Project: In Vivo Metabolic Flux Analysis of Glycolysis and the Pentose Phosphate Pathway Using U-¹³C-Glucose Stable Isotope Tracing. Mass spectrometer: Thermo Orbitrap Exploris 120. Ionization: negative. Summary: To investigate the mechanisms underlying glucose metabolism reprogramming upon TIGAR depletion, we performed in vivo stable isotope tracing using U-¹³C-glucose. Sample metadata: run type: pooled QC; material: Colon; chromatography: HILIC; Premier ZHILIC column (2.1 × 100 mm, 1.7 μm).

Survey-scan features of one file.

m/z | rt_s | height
409.0428 | 349 | 3.4e4
562.6855 | 349 | 3.1e4
459.0309 | 349 | 2.4e4
439.0016 | 349 | 2.4e4
558.9496 | 349 | 2.2e4
647.6490 | 349 | 2.1e4
504.9431 | 349 | 2.0e4
804.0070 | 350 | 2.5e5
418.9681 | 350 | 2.2e5
886.0096 | 350 | 1.1e5
682.1006 | 350 | 1.1e5
810.0148 | 350 | 9.6e4
825.9882 | 350 | 7.3e4
525.0516 | 350 | 6.8e4
462.9318 | 350 | 6.8e4
907.9926 | 350 | 6.7e4
923.9644 | 350 | 6.3e4
901.9811 | 350 | 6.0e4
824.1532 | 350 | 4.4e4
827.0326 | 350 | 4.1e4
704.0822 | 350 | 3.4e4
910.3848 | 350 | 2.6e4
849.0127 | 350 | 2.3e4
763.0629 | 350 | 2.7e5
457.1002 | 350 | 2.3e5
845.0659 | 350 | 1.1e5
497.9841 | 350 | 1.1e5
789.0799 | 350 | 1.1e5
867.0476 | 350 | 1.0e5
460.0162 | 350 | 1.0e5
883.0215 | 350 | 1.0e5
702.0460 | 350 | 8.6e4
554.1353 | 350 | 8.3e4
503.9910 | 350 | 8.0e4
417.0344 | 350 | 6.8e4
456.1042 | 350 | 5.9e4
617.9401 | 350 | 5.7e4
601.9681 | 350 | 5.0e4
811.0610 | 350 | 4.4e4
724.0270 | 350 | 4.3e4
595.9568 | 350 | 4.1e4
823.0821 | 350 | 3.6e4
740.0016 | 350 | 2.9e4
562.1713 | 350 | 2.9e4
447.0279 | 350 | 2.6e4
541.0252 | 350 | 2.5e4
442.0170 | 350 | 2.2e4
519.9935 | 350 | 2.0e4
400.0065 | 351 | 2.1e5
949.1175 | 351 | 1.2e5
786.0876 | 351 | 6.5e4
466.0358 | 351 | 6.0e4
519.9640 | 351 | 5.6e4
861.0351 | 351 | 5.5e4
785.0398 | 351 | 5.2e4
440.0279 | 351 | 4.9e4
987.0709 | 351 | 4.1e4
485.1006 | 351 | 3.8e4
491.0930 | 351 | 3.7e4
406.0918 | 351 | 2.2e4
908.1734 | 351 | 2.1e5
545.1164 | 351 | 2.0e5
665.0751 | 351 | 1.7e5
643.0921 | 351 | 1.6e5
567.0983 | 351 | 1.4e5
608.0424 | 351 | 1.2e5
946.1236 | 351 | 7.4e4
681.0464 | 351 | 6.7e4
971.0993 | 351 | 5.4e4
624.0149 | 351 | 4.7e4
421.1030 | 351 | 4.6e4
421.0651 | 351 | 4.5e4
741.0697 | 351 | 4.0e4
687.0563 | 351 | 3.6e4
721.9910 | 351 | 3.3e4
968.1004 | 351 | 3.2e4
801.0075 | 351 | 3.2e4
489.9935 | 351 | 3.1e4
703.0240 | 351 | 2.9e4
630.0243 | 351 | 2.1e4
403.0910 | 351 | 2.1e4
885.1123 | 351 | 2.1e4
401.1307 | 351 | 2.0e4
645.9974 | 351 | 2.0e4
826.1583 | 352 | 1.6e5
848.1393 | 352 | 8.9e4
791.1089 | 352 | 7.7e4
1031.2064 | 352 | 6.3e4
864.1040 | 352 | 5.6e4
867.1040 | 352 | 4.9e4
924.1351 | 352 | 4.5e4
807.0802 | 352 | 4.0e4
886.0898 | 352 | 3.6e4
889.0839 | 352 | 3.6e4
409.0987 | 352 | 3.1e4
905.0566 | 352 | 2.9e4
631.0696 | 352 | 2.6e4
991.2094 | 352 | 2.1e4
962.0858 | 352 | 2.1e4
728.1750 | 352 | 2.5e5
911.2435 | 352 | 1.7e5
769.1263 | 352 | 1.0e5
1009.2229 | 352 | 8.7e4
933.2217 | 352 | 7.5e4
974.1749 | 352 | 5.4e4
462.1016 | 352 | 5.4e4
522.0542 | 352 | 5.0e4
495.1007 | 352 | 4.4e4
1047.1707 | 352 | 3.9e4
599.0331 | 352 | 3.6e4
990.1484 | 352 | 3.1e4
809.1670 | 352 | 2.9e4
814.1350 | 352 | 2.5e4
626.1023 | 352 | 2.4e4
766.1239 | 353 | 1.4e5
952.1920 | 353 | 1.1e5
561.0774 | 353 | 6.2e4
792.1530 | 353 | 6.1e4
787.1851 | 353 | 4.9e4
842.1178 | 353 | 4.4e4
423.0295 | 353 | 3.8e4
485.0840 | 353 | 3.1e4
705.1201 | 353 | 2.9e4
997.2041 | 353 | 2.4e4
453.0752 | 353 | 2.4e4
748.1166 | 353 | 2.2e4
931.1794 | 353 | 2.2e4
1034.2793 | 353 | 1.3e5
872.2744 | 353 | 7.4e4
689.2090 | 353 | 6.5e4
628.1563 | 353 | 6.2e4
527.0934 | 353 | 6.2e4
684.1182 | 353 | 6.1e4
975.2235 | 353 | 4.7e4
543.0700 | 353 | 4.4e4
970.2521 | 353 | 4.3e4
888.1870 | 353 | 3.7e4
463.1024 | 353 | 2.8e4
992.2297 | 353 | 2.7e4
584.1665 | 353 | 2.7e4
894.2585 | 353 | 2.4e4
936.3130 | 353 | 2.4e4
789.2151 | 353 | 2.3e4
744.1421 | 354 | 2.3e5
851.2127 | 354 | 2.2e5
731.2561 | 354 | 1.9e5
927.2073 | 354 | 1.9e5
996.3244 | 354 | 1.8e5
914.3215 | 354 | 1.7e5
668.1466 | 354 | 1.6e5
949.1889 | 354 | 1.3e5
548.1905 | 354 | 1.0e5
712.1960 | 354 | 9.3e4
867.1841 | 354 | 8.5e4
706.1827 | 354 | 6.4e4
965.1617 | 354 | 5.7e4
690.2134 | 354 | 5.5e4
445.0908 | 354 | 4.5e4
895.2617 | 354 | 4.3e4
971.1695 | 354 | 4.2e4
794.2512 | 354 | 3.5e4
849.1881 | 354 | 2.3e4
709.1608 | 354 | 2.2e4
644.1784 | 354 | 2.2e4
977.3157 | 354 | 2.1e4
891.2366 | 354 | 2.1e4
816.2309 | 354 | 2.1e4
992.2945 | 354 | 2.0e4
663.2211 | 354 | 9.2e4
662.1566 | 354 | 6.6e4
767.2372 | 354 | 6.0e4
523.1129 | 354 | 4.2e4
835.2402 | 354 | 4.2e4
1029.3508 | 354 | 3.3e4
950.2982 | 354 | 3.0e4
504.2629 | 354 | 2.8e4
846.2860 | 354 | 2.6e4
907.2064 | 354 | 2.5e4
425.1453 | 354 | 2.2e4
583.0595 | 355 | 8.5e4
545.1039 | 355 | 6.4e4
782.0956 | 355 | 6.1e4
529.1308 | 355 | 5.7e4
567.0858 | 355 | 3.9e4
767.1289 | 355 | 3.2e4
502.1371 | 355 | 3.0e4
987.1405 | 355 | 2.7e4
944.2564 | 355 | 2.1e4
519.1282 | 355 | 2.9e4
702.1937 | 355 | 2.0e4
808.2199 | 356 | 6.6e4
719.1342 | 356 | 4.5e4
991.2846 | 356 | 3.9e4
647.1350 | 356 | 3.1e4
902.1989 | 356 | 2.7e4
827.2671 | 356 | 2.6e4
405.1259 | 356 | 2.6e4
485.0728 | 356 | 8.3e4
906.1899 | 356 | 5.5e4
788.1014 | 356 | 4.3e4
804.0721 | 356 | 4.2e4
501.0474 | 356 | 3.9e4
928.1736 | 356 | 3.1e4
761.1922 | 356 | 2.6e4
864.0786 | 357 | 8.5e4
482.1017 | 357 | 6.3e4
880.0516 | 357 | 3.8e4
599.0175 | 357 | 3.6e4
620.9997 | 357 | 3.2e4
578.1227 | 357 | 2.8e4
984.0283 | 357 | 2.8e4
1026.1413 | 357 | 2.6e4
886.0625 | 357 | 2.6e4
761.0784 | 357 | 2.6e4
881.0250 | 357 | 2.1e4
561.0584 | 357 | 1.1e5
940.0609 | 357 | 7.4e4
962.0448 | 357 | 5.8e4
1004.1582 | 357 | 4.4e4
718.9672 | 357 | 3.7e4
519.9246 | 357 | 3.4e4
707.0552 | 357 | 3.0e4
580.0692 | 357 | 2.5e4
963.0269 | 357 | 2.1e4
660.0041 | 358 | 1.1e5
757.9714 | 358 | 1.1e5
723.1228 | 358 | 9.1e4
821.0902 | 358 | 8.9e4
843.0687 | 358 | 5.6e4
675.9779 | 358 | 5.4e4
745.0997 | 358 | 4.2e4
859.0455 | 358 | 3.3e4
564.0630 | 358 | 9.7e4
702.1174 | 358 | 6.7e4
906.9699 | 358 | 6.6e4
691.8254 | 358 | 6.0e4
639.0004 | 358 | 4.9e4
562.0379 | 358 | 4.8e4
394.9451 | 358 | 4.6e4
800.0858 | 358 | 4.0e4
944.9253 | 358 | 3.5e4
983.1518 | 358 | 2.7e4
838.0408 | 358 | 2.4e4
681.9840 | 358 | 2.4e4
641.9109 | 359 | 2.6e5
872.1189 | 359 | 2.6e5
809.0028 | 359 | 2.0e5
970.0883 | 359 | 1.2e5
824.9758 | 359 | 1.1e5
647.9194 | 359 | 8.9e4
663.8927 | 359 | 8.8e4
894.0996 | 359 | 8.5e4
885.9638 | 359 | 8.1e4
992.0700 | 359 | 7.1e4
830.9854 | 359 | 6.3e4
543.0550 | 359 | 2.8e4
393.0105 | 359 | 2.3e4
727.0053 | 359 | 2.2e5
803.9702 | 359 | 1.9e5
659.1347 | 360 | 9.7e4
623.8998 | 360 | 1.6e5
447.9906 | 361 | 2.3e5
583.9652 | 361 | 2.1e5
422.0871 | 361 | 1.9e5
482.9382 | 361 | 1.5e5
482.9605 | 361 | 1.2e5
534.4471 | 361 | 1.2e5
808.4205 | 361 | 1.0e5
487.9773 | 361 | 1.7e5
798.4300 | 361 | 1.5e5
508.0125 | 361 | 1.3e5
797.4329 | 361 | 1.1e5
442.0165 | 361 | 9.1e4
529.9311 | 361 | 8.2e4
843.0549 | 361 | 8.2e4
605.9135 | 362 | 2.1e5
545.9674 | 362 | 2.0e5
545.4316 | 362 | 1.1e5
915.2379 | 362 | 1.0e5
1045.9404 | 362 | 2.7e5
410.9135 | 363 | 2.7e5
549.9397 | 363 | 2.0e5
569.8917 | 363 | 1.4e5
546.9367 | 363 | 1.1e5
536.9482 | 363 | 9.6e4
811.1910 | 363 | 7.8e4
792.4448 | 363 | 2.6e5
811.4242 | 363 | 1.3e5
576.9456 | 363 | 4.9e4
933.0171 | 363 | 4.3e4
609.9598 | 363 | 2.3e5
901.8753 | 363 | 1.1e5
538.9492 | 363 | 1.0e5
669.9673 | 363 | 5.4e4
565.9246 | 364 | 1.3e5
663.8945 | 364 | 9.7e4
748.0545 | 364 | 8.2e4
809.0025 | 364 | 8.1e4
922.4614 | 364 | 6.8e4
911.4706 | 364 | 4.4e4
830.9851 | 364 | 4.1e4
733.0140 | 364 | 4.0e4
407.0526 | 364 | 1.4e5
949.0823 | 364 | 1.3e5
647.9179 | 364 | 1.3e5
393.4896 | 364 | 7.8e4
398.9561 | 364 | 7.6e4
478.0868 | 364 | 7.3e4
657.9732 | 364 | 6.5e4
930.4498 | 364 | 5.3e4
993.0368 | 364 | 5.0e4
931.1186 | 364 | 4.8e4
676.9554 | 364 | 4.6e4
792.0107 | 364 | 4.6e4
521.9828 | 364 | 3.5e4
668.9684 | 364 | 3.5e4
846.9645 | 364 | 3.1e4
707.9365 | 364 | 2.9e4
824.9802 | 364 | 2.9e4
953.0967 | 364 | 2.8e4
561.0070 | 365 | 2.6e5
803.9713 | 365 | 2.4e5
436.9246 | 365 | 2.3e5
541.0342 | 365 | 2.0e5
809.9717 | 365 | 1.8e5
579.0184 | 365 | 1.7e5
770.0302 | 365 | 1.5e5
825.9484 | 365 | 1.3e5
766.0171 | 365 | 1.3e5
557.0072 | 365 | 1.2e5
542.9971 | 365 | 1.1e5
971.0589 | 365 | 1.1e5
1048.0198 | 365 | 7.7e4
885.9644 | 365 | 7.6e4
987.0361 | 365 | 7.1e4
1030.0596 | 365 | 5.6e4
786.0081 | 365 | 5.4e4
822.9332 | 365 | 4.8e4
702.1174 | 365 | 4.8e4
902.8787 | 365 | 4.6e4
414.9764 | 365 | 4.6e4
1008.0835 | 365 | 4.4e4
907.9477 | 365 | 4.1e4
563.0159 | 365 | 4.1e4
724.0993 | 365 | 4.1e4
807.9849 | 365 | 3.8e4
418.9136 | 365 | 3.3e4
401.0288 | 365 | 3.2e4
540.0541 | 365 | 3.1e4
923.9226 | 365 | 3.1e4
945.9048 | 365 | 2.9e4
831.9570 | 365 | 2.8e4
844.9185 | 365 | 2.7e4
654.9792 | 365 | 2.3e4
468.9606 | 365 | 9.6e4
501.0892 | 365 | 9.0e4
523.0711 | 365 | 6.8e4
578.9891 | 365 | 5.0e4
639.0060 | 365 | 4.0e4
1009.0120 | 365 | 3.2e4
539.0442 | 365 | 3.2e4
847.9313 | 365 | 2.7e4
660.9882 | 365 | 2.6e4
868.0047 | 365 | 2.6e4
684.1545 | 365 | 2.4e4
566.1060 | 365 | 2.2e4
545.0520 | 365 | 2.0e4
754.2162 | 366 | 1.4e5
400.0483 | 366 | 7.4e4
662.1090 | 366 | 4.2e4
466.9969 | 366 | 3.6e4
480.0926 | 366 | 2.1e5
402.0802 | 366 | 2.0e5
436.1027 | 366 | 1.3e5
421.0749 | 366 | 4.5e4
535.1179 | 366 | 3.7e4
394.9238 | 366 | 2.6e4
729.9313 | 366 | 2.6e4
403.1110 | 366 | 2.3e4
557.1002 | 366 | 2.2e4
418.0052 | 366 | 2.0e4
713.9574 | 367 | 5.1e4
804.0596 | 367 | 4.0e4
681.1498 | 367 | 3.4e4
820.0371 | 367 | 2.3e4
770.2116 | 367 | 1.0e5
856.1416 | 367 | 2.2e4
643.0190 | 368 | 3.8e4
503.0922 | 368 | 2.0e4
417.0240 | 368 | 1.5e5
910.1494 | 368 | 9.7e4
397.1031 | 368 | 4.9e4
457.6024 | 368 | 4.7e4
932.1301 | 368 | 3.9e4
454.5713 | 368 | 3.2e4
475.0600 | 369 | 3.5e4
818.0434 | 369 | 3.2e4
653.1464 | 369 | 2.5e4
938.1930 | 369 | 2.4e4
916.2117 | 369 | 7.3e4
